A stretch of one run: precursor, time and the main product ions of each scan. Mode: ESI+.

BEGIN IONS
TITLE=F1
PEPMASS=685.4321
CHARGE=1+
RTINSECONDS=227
656.395 6
685.439 999
END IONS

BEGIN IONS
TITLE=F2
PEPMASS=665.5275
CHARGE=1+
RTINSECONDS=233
154.085 9
281.005 9
341.277 8
429.097 13
496.282 8
497.262 28
553.350 32
608.402 5
609.404 13
650.508 22
663.109 8
665.532 999
END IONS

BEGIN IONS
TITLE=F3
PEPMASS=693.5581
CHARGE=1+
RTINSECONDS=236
135.114 6
693.565 999
END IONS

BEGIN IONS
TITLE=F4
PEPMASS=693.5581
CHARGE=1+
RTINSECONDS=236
86.094 13
429.089 6
550.378 5
666.540 6
693.563 999
END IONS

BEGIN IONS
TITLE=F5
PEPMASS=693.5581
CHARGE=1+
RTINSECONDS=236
100.074 47
102.124 7
311.290 27
352.297 19
649.495 7
649.558 7
676.544 14
689.226 12
689.789 12
690.298 14
690.688 10
693.561 999
END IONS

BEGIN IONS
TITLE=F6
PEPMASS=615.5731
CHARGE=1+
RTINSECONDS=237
59.049 14
147.119 35
198.193 5
311.310 12
312.288 35
455.387 12
485.828 9
593.521 9
598.541 10
600.343 15
612.072 7
613.583 8
615.578 999
END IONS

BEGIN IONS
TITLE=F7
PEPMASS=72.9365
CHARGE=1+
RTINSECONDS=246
55.938 999
57.034 324
57.044 962
72.937 606
END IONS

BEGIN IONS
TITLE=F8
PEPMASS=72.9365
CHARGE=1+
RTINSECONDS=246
55.935 847
56.942 558
60.999 589
72.937 999
END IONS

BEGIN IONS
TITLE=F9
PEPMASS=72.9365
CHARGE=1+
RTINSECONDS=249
54.948 37
55.935 299
56.943 144
57.033 131
72.936 999
END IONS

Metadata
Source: Antarctic bacteria
Instrument: Agilent QTOF
Project: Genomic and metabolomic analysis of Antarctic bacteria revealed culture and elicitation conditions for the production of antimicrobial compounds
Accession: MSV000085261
